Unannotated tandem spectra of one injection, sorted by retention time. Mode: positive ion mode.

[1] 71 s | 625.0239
415.968 30
475.989 38
477.986 66
540.001 155
558.007 49
622.025 999
623.026 261

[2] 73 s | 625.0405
393.970 38
413.971 30
455.981 35
475.992 39
477.986 47
540.002 142
558.017 47
622.026 999
623.027 289

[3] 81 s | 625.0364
393.970 33
475.992 31
477.990 60
540.005 133
558.016 42
622.026 999
623.030 259

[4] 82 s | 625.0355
393.971 41
475.997 32
477.987 52
540.004 130
558.017 46
622.028 999
623.030 263

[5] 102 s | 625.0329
477.989 54
540.003 135
541.006 35
558.019 43
622.028 999
623.034 271

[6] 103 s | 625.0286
477.988 55
540.005 141
558.013 38
622.029 999
623.033 264

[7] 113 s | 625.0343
393.969 31
455.985 33
477.987 62
540.005 146
541.011 33
558.016 55
622.029 999
623.031 251

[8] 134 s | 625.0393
393.971 32
475.996 34
477.989 67
540.007 160
558.015 39
622.030 999
623.032 250

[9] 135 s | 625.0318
477.992 55
540.009 121
541.009 30
558.016 38
622.033 999
623.035 243

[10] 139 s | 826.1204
188.069 635
189.076 147
205.094 164
621.940 58
622.031 999
622.978 46
623.034 249
624.032 53

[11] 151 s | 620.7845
269.937 63
287.943 33
289.941 46
290.925 32
291.939 34
311.944 33
331.953 80
333.947 56
351.964 53
352.949 36
353.960 54
354.942 39
393.970 224
413.977 151
415.971 158
416.952 36
455.987 205
457.984 56
475.990 212
477.989 370
478.974 42
496.003 33
540.005 999
541.010 101
558.018 365
559.021 34

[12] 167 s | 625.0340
393.969 34
455.988 42
477.988 48
540.003 141
558.013 42
622.029 999
623.031 226

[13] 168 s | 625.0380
393.973 40
415.972 34
455.990 35
475.993 35
477.989 67
540.007 186
541.007 31
558.012 56
622.027 999
623.030 248

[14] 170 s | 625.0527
477.996 54
540.008 145
541.011 35
558.014 46
622.031 999
623.033 243

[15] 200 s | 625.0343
393.974 31
477.985 59
540.003 148
558.017 33
622.023 999
623.025 246

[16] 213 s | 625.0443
455.987 30
477.989 61
540.008 158
558.019 37
622.029 999
623.033 277

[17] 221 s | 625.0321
393.971 30
477.987 49
540.006 127
541.010 33
558.015 53
622.028 999
623.033 241

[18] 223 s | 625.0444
393.972 39
455.992 36
475.993 34
477.989 47
540.005 167
558.014 50
622.030 999
623.034 217

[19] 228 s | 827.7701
102.056 175
106.048 134
129.103 999
130.104 91
157.101 71
159.080 80
172.109 67
183.151 153
187.146 124
213.090 147
215.144 73
217.082 146
226.119 207
227.125 78
235.083 92
240.135 202
244.134 261
258.111 83
258.146 69
297.194 71
306.150 80
313.190 247
325.181 72
341.139 79
352.676 69
355.163 72
373.176 80
386.205 87
387.174 83
391.214 70
442.217 69
543.265 96
545.206 76
590.262 76
656.372 100
748.730 92

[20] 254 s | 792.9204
126.020 166
337.242 48
355.259 30
462.219 41
462.263 389
463.272 99
464.267 39
480.277 999
481.232 31
481.283 380
482.287 78
498.293 103
500.209 39
516.296 59
539.299 44

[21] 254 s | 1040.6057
462.269 133
480.231 88
480.278 999
481.277 257
482.224 39
482.279 81
483.276 35
498.287 280
499.292 158
500.285 42
516.302 370
517.314 53
518.303 55
533.324 120
534.293 75
538.283 291
539.281 113
1013.577 48
1014.585 35
1031.469 37
1031.593 655
1032.601 385
1033.590 289
1034.603 93
1035.621 36

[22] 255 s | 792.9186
126.020 80
337.248 42
355.255 44
462.264 280
463.274 50
480.199 42
480.278 999
481.277 289
482.283 77
483.287 74
498.292 147
499.290 30
500.225 33
533.328 32
538.289 74

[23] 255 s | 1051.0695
411.671 43
450.269 43
462.264 120
463.275 108
480.195 43
480.277 999
481.279 274
482.282 101
483.281 76
498.290 237
499.293 99
516.228 45
516.300 178
532.298 64
533.297 55
533.333 64
538.284 148
794.437 50
1031.561 125
1031.608 84
1032.591 130
1033.525 39
1033.603 57

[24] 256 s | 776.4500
126.022 52
462.267 227
463.272 68
480.278 999
481.281 300
482.279 95
498.288 238
499.292 84
516.299 78

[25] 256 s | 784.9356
126.024 46
460.252 31
462.266 170
463.266 58
478.267 33
480.177 30
480.275 999
481.281 305
482.281 134
498.286 294
499.293 66
500.289 39
516.297 129
517.306 38
520.285 32
521.276 41
533.316 38
538.280 313
539.284 74
540.289 30

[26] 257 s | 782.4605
126.024 110
319.254 31
355.266 74
450.261 42
462.262 161
463.271 46
478.250 39
480.280 999
481.283 375
482.282 108
483.280 44
498.286 417
499.291 102
500.287 51
516.299 270
517.302 43
517.323 52
521.271 34
532.285 55
533.322 91
534.329 43
538.281 338
539.283 65
540.285 41

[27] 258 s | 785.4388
355.261 49
462.267 205
478.266 44
480.209 44
480.276 999
481.284 409
482.280 133
483.273 33
496.276 46
497.287 30
498.289 201
499.294 124
516.299 71
518.305 33
533.331 79
538.283 416
539.285 142
540.281 62
540.327 32

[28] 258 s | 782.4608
126.022 35
161.130 37
337.249 40
355.266 37
462.263 196
463.276 45
480.280 999
481.283 269
482.274 75
496.272 48
498.290 344
499.297 105
514.284 35
515.288 36
516.244 32
516.301 154
517.298 34
518.300 38
532.293 38
533.327 69
538.282 327
539.283 65

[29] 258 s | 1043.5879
460.245 31
462.271 66
463.267 68
464.285 30
480.277 999
481.278 199
482.270 73
483.247 36
483.285 39
496.265 47
498.289 420
499.293 55
501.293 64
514.269 85
516.292 226
517.223 54
517.309 123
518.294 52
532.110 30
532.292 188
533.328 42
538.278 322
539.283 69
540.280 35
804.626 34
1031.494 54
1031.590 463
1032.593 348
1033.605 234
1034.602 106

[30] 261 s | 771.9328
126.022 110
335.247 33
337.265 36
460.245 94
462.266 234
463.269 51
478.267 185
479.262 95
480.194 31
480.279 999
481.279 181
482.286 107
496.277 723
497.281 211
498.283 256
499.286 103
514.286 167
515.284 62
516.310 58

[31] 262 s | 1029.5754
126.023 71
460.249 39
462.267 227
463.270 43
478.260 167
479.266 63
480.278 805
481.283 221
482.279 81
496.271 999
497.277 257
498.283 314
499.290 74
514.280 157
515.290 59
516.296 63
1011.562 34

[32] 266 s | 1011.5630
126.024 56
354.171 32
460.249 34
462.263 104
463.265 39
478.265 184
479.250 40
480.203 54
480.279 299
481.286 63
496.128 45
496.197 66
496.273 999
497.276 379
498.209 48
498.290 553
499.290 135
500.283 51
886.535 47

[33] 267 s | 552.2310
135.122 49
148.001 65
213.126 55
297.219 52
323.156 74
356.947 49
394.236 59
409.225 47
417.247 63
427.245 59
502.230 59
518.221 74
518.258 76
534.236 186
535.195 85
536.241 589
537.250 260
552.232 999

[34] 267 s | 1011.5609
121.087 36
147.119 41
181.123 41
236.101 36
330.173 46
355.251 37
400.232 38
462.258 101
463.274 57
464.275 151
478.265 84
478.945 40
480.283 519
481.251 40
481.286 99
482.290 74
496.235 150
496.278 590
497.272 185
498.193 41
498.290 999
499.294 201
500.291 81
512.267 54
520.247 36
560.263 36
972.167 40
972.653 46
993.603 44
995.546 41

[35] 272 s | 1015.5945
337.252 90
462.267 999
463.270 315
464.279 183
465.280 42
480.277 764
481.282 215
482.285 78
498.288 628
499.292 175
500.291 50
516.298 275
517.302 87
518.298 32
1015.599 49

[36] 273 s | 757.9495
189.175 60
199.133 43
215.179 46
462.264 687
463.271 187
464.281 999
465.202 55
465.282 388
466.284 125
478.245 48
480.256 166
480.284 258
481.289 90
482.286 65
498.221 47
498.295 252
499.275 70
500.306 79
516.276 65
516.311 84
517.311 75

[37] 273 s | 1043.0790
462.268 393
463.265 120
464.277 46
480.277 365
481.241 30
481.283 40
498.289 608
499.289 197
500.285 56
501.300 34
516.232 40
516.299 580
517.295 140
518.294 72
519.286 32
533.321 199
534.324 80
538.281 84
1013.591 43
1015.592 67
1031.597 999
1032.503 55
1032.595 478
1033.594 316
1034.585 144

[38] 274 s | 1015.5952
337.253 80
462.267 999
463.273 284
464.265 129
480.279 842
481.278 223
482.286 62
498.287 697
499.292 204
500.297 95
516.297 461
517.302 145
518.309 45
1015.604 37

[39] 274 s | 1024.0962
462.185 47
462.268 209
464.277 57
480.279 372
481.275 71
498.218 46
498.284 892
499.297 193
516.297 999
517.298 294
518.304 37
1015.603 334
1016.480 32
1016.600 211
1017.590 139
1018.601 32

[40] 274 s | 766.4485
319.236 33
337.250 90
338.257 44
462.266 999
463.270 233
464.290 110
480.228 30
480.279 492
481.278 259
482.286 52
498.287 521
499.291 186
500.291 39
516.296 270
517.270 36
517.307 63

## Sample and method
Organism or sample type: Mus musculus
Instrument: maXis
Material: gall bladder
Method: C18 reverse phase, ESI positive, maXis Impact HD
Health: healthy
Background: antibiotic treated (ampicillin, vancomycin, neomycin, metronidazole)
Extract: methanol-water (7:3)
Treatment: gavage of Taurocholic acid
Data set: Antibiotic Mice All Tissue
